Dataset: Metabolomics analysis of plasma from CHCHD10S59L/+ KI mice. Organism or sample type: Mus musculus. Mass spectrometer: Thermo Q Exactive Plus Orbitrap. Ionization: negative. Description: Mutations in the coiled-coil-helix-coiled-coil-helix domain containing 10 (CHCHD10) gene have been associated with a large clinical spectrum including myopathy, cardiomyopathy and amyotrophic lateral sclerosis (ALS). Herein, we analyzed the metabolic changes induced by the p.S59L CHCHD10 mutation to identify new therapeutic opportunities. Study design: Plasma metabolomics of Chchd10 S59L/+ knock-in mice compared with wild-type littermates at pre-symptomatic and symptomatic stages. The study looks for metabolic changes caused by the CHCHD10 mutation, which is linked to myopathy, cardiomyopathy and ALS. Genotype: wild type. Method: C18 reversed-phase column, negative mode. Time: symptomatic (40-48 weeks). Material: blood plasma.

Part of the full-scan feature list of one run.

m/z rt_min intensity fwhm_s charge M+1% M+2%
245.140 10.45 1.1e6 4 1 16 -
399.251 10.49 1.4e6 4 1 24 4
339.229 10.50 8.3e6 3 1 18 3
228.160 10.56 9.7e6 3 1 13 1
421.187 10.56 1.0e7 3 1 25 4
99.925 10.58 2.3e6 75 - - -
130.943 10.59 1.2e7 6 - - -
359.211 10.59 1.1e7 3 1 20 32
455.186 10.59 4.7e6 5 - - -
437.228 10.59 2.0e6 4 1 24 -
245.013 10.59 1.3e6 5 1 11 -
369.240 10.60 2.0e8 3 1 21 3
386.230 10.60 1.5e6 3 - - -
131.943 10.60 1.3e6 6 1 9 -
323.235 10.60 7.5e6 3 1 20 3
283.156 10.60 2.0e6 4 1 18 -
456.189 10.60 1.4e6 5 1 21 -
116.920 10.61 3.3e6 114 - - -
339.229 10.63 2.6e6 3 1 19 -
287.151 10.68 2.9e6 3 1 14 -
125.096 10.71 2.9e6 3 1 8 -
157.086 10.71 1.9e6 4 - - -
169.086 10.71 1.1e7 3 1 10 -
237.075 10.71 2.4e6 3 1 12 -
374.255 10.72 3.9e6 8 1 23 -
372.240 10.72 1.5e6 9 - - -
143.070 10.72 3.4e6 9 1 8 -
168.989 10.73 2.2e7 6 - - -
212.979 10.73 9.6e6 6 - - -
173.118 10.73 1.3e6 3 1 10 -
215.129 10.76 5.2e7 3 1 12 1
237.111 10.76 1.0e7 3 1 12 1
305.099 10.76 2.1e6 3 1 14 -
283.156 10.76 1.2e6 4 1 17 -
321.044 10.83 4.1e6 9 1 15 -
199.134 10.87 2.1e6 3 1 13 -
227.129 10.92 3.2e6 3 1 14 -
383.256 10.93 2.8e6 5 1 22 4
199.145 10.94 4.2e6 3 1 12 -
391.213 10.94 1.8e6 3 1 26 -
297.171 10.95 1.7e6 3 1 17 -
156.139 10.95 1.6e6 3 1 11 -
242.176 10.96 8.3e7 3 1 14 1
310.164 10.96 9.3e6 3 1 14 2
378.152 10.96 1.7e6 4 1 18 -
121.065 10.97 1.1e6 7 - - -
201.022 10.98 6.8e7 8 1 8 4
265.148 10.98 3.7e6 65 1 15 -
369.229 10.98 1.4e6 4 1 23 -
269.011 11.01 2.9e6 8 - - -
211.134 11.01 1.2e6 4 1 14 -
301.166 11.05 2.8e6 3 1 16 -
324.219 11.05 3.0e6 6 1 20 -
223.134 11.11 1.3e6 3 1 13 -
409.271 11.13 2.1e6 3 1 23 -
229.144 11.16 1.5e7 3 1 13 1
251.127 11.16 3.3e6 3 1 12 -
301.166 11.17 2.5e6 3 1 16 3
329.234 11.18 1.0e7 8 1 19 3
327.218 11.18 3.9e6 8 1 20 -
397.221 11.18 1.6e6 9 1 25 -
187.133 11.21 1.2e6 3 1 9 -
397.271 11.22 3.6e6 3 1 23 3
374.245 11.25 2.9e6 3 1 23 3
506.197 11.25 1.7e6 4 1 36 8
420.251 11.25 8.0e6 3 1 23 4
311.187 11.25 1.5e6 5 1 19 -
99.925 11.27 2.2e6 18 - - -
215.165 11.29 4.0e6 3 1 13 -
239.129 11.32 6.4e6 3 1 14 -
195.139 11.32 1.7e6 3 1 13 -
307.117 11.32 1.2e6 3 1 13 -
315.182 11.35 1.5e7 3 1 17 2
337.164 11.35 3.4e6 3 1 17 -
293.176 11.37 5.9e7 3 1 18 2
361.164 11.37 9.4e6 3 1 18 2
236.105 11.37 5.8e6 3 1 14 -
221.154 11.37 3.4e6 3 1 16 -
429.151 11.37 2.4e6 3 1 22 -
220.146 11.37 1.7e6 2 - - -
224.166 11.43 2.1e6 3 1 13 -
341.245 11.46 2.0e6 4 1 21 4
194.082 11.47 3.3e6 3 1 11 -
243.160 11.48 1.7e7 3 1 14 1
265.143 11.48 3.6e6 3 1 13 -
325.203 11.50 2.1e6 4 1 21 -
356.245 11.54 2.3e6 16 - - -
399.203 11.57 1.2e6 4 1 24 -
341.234 11.60 1.2e6 5 1 21 -
270.208 11.60 2.6e6 3 1 17 -
116.920 11.62 3.2e6 15 - - -
453.287 11.63 1.4e6 6 1 28 5
329.198 11.63 1.8e6 4 1 21 -
425.303 11.65 1.3e6 3 1 24 5
327.218 11.65 1.7e6 9 1 20 -
353.234 11.68 1.5e6 5 1 21 -
343.250 11.69 1.3e6 12 - - -
431.184 11.75 7.6e6 3 1 23 3
425.303 11.76 1.5e6 3 1 25 4
329.198 11.76 1.4e6 4 1 21 -
